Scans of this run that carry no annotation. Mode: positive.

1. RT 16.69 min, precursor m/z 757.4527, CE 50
2956.992	100%;
941.502	75%

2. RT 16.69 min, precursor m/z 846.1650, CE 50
458.322	100%

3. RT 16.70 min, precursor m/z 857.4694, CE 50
413.435	100%

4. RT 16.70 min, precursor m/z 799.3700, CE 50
799.254	100%;
906.865	93%

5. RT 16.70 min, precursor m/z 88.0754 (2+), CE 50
88.075	100%;
70.065	56%;
43.018	19%;
42.034	10%;
57.262	10%;
131.520	9%;
114.750	8%;
54.912	8%;
111.483	8%

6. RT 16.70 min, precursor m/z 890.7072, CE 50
555.386	100%;
738.311	96%;
624.279	82%

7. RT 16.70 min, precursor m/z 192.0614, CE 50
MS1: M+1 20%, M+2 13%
103.410	100%;
66.216	96%;
107.888	92%;
66.624	84%

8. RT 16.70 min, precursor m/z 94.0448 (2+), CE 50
71.029	100%;
62.024	55%;
82.537	52%;
73.532	24%;
94.045	16%;
71.530	9%;
80.034	6%;
74.033	5%;
134.863	4%;
48.827	4%;
52.334	4%

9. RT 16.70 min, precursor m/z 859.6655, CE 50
859.214	100%;
859.481	69%;
971.630	62%

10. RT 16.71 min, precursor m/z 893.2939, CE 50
819.501	100%;
686.800	84%

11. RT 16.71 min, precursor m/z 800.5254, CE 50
3906.193	100%;
1164.166	86%;
1082.212	75%

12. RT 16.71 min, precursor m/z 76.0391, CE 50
76.039	100%;
42.923	38%

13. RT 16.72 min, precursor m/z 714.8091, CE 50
556.683	100%

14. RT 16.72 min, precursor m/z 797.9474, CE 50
555.768	100%

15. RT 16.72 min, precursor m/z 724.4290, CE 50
110.071	100%;
84.081	98%;
86.096	66%;
129.102	58%;
314.069	36%;
120.081	35%;
225.783	34%;
462.864	33%;
126.139	30%

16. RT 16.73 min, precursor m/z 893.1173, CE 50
654.356	100%;
885.009	83%

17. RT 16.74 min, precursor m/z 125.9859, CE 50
108.044	100%;
84.959	82%;
88.190	58%;
63.634	53%;
86.722	53%;
67.805	52%;
46.343	45%

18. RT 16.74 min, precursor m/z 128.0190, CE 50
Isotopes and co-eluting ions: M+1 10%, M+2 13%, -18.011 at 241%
82.065	100%;
50.955	35%

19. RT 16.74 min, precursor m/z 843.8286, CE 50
843.570	100%;
1988.457	92%;
2147.365	91%;
926.869	89%

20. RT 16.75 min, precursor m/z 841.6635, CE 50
767.445	100%;
463.656	84%

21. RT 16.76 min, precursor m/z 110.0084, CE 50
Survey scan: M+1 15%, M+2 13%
100.024	100%;
86.993	86%;
90.874	60%

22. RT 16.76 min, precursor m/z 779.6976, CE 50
470.465	100%;
441.511	82%

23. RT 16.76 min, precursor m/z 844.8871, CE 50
1099.994	100%;
844.929	92%;
2174.134	89%;
2258.689	88%

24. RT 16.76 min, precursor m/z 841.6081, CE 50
829.426	100%;
701.419	97%

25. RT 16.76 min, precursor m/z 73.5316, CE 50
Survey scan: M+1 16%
46.065	100%;
56.049	10%;
57.949	7%;
47.939	6%;
42.887	6%

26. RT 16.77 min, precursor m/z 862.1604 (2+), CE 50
228.428	100%;
160.743	93%;
331.900	91%;
436.353	83%;
151.484	77%

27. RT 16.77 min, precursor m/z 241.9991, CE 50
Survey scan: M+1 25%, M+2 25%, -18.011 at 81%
176.729	100%;
59.530	97%;
137.768	92%

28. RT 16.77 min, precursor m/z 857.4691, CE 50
4345.694	100%;
888.652	95%;
2243.184	88%;
1060.622	82%

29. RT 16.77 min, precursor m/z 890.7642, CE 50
654.361	100%

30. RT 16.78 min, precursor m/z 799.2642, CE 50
654.362	100%

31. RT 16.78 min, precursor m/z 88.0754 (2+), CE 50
88.076	100%;
70.065	38%;
43.018	17%;
123.774	9%;
51.466	9%;
66.676	9%;
81.736	9%;
172.627	8%;
69.084	8%;
46.599	7%;
64.175	7%;
58.173	7%;
81.377	7%

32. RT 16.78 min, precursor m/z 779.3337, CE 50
745.696	100%

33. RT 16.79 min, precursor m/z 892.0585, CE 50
587.330	100%;
712.112	91%

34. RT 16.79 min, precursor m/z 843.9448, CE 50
463.489	100%;
797.415	86%

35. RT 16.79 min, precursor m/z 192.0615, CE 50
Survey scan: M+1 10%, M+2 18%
120.906	100%;
133.307	98%;
112.523	97%;
53.163	89%;
59.285	88%;
53.900	87%;
98.931	85%;
98.459	83%;
74.687	83%

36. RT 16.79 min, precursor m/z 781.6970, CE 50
84.081	100%;
129.103	62%;
86.096	56%;
110.071	36%;
289.761	33%;
120.080	33%;
369.177	28%

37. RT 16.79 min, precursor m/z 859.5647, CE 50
439.548	100%

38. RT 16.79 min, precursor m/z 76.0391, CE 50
76.039	100%;
50.379	52%;
51.787	48%

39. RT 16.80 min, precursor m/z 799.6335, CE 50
799.059	100%;
5987.252	74%;
2469.317	72%;
1920.862	64%

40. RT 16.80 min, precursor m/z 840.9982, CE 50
767.443	100%

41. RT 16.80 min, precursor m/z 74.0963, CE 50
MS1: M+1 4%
74.096	100%;
46.065	11%

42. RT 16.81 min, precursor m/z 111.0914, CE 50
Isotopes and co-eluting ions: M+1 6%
111.092	100%;
70.065	17%

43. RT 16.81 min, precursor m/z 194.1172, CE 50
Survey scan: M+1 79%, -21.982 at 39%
135.044	100%;
194.118	60%;
58.065	33%;
107.049	31%

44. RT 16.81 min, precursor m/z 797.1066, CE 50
723.919	100%

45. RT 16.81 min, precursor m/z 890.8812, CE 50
684.374	100%;
654.358	93%

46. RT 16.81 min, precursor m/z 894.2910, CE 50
849.444	100%;
752.051	77%;
579.252	73%;
654.363	58%

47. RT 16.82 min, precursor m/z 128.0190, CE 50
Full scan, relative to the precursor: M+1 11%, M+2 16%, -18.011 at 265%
82.065	100%;
44.933	28%;
55.054	26%

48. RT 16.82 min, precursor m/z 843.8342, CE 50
767.438	100%;
829.564	90%

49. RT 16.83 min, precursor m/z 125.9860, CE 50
108.045	100%;
84.960	45%;
67.949	31%;
42.030	28%

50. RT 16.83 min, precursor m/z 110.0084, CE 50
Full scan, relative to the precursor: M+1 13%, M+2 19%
64.425	100%

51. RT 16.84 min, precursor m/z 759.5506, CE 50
516.833	100%

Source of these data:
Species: Homo sapiens (uninfected)
Instrument: Thermo Orbitrap Exploris 240
Run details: health: uninfected; dose: 41 µM; material: red blood cells; time: 8 h; chromatography: HILIC; Atlantis Premier BEH Z-HILIC (100 x 2.1mm, 1.7um)
Title: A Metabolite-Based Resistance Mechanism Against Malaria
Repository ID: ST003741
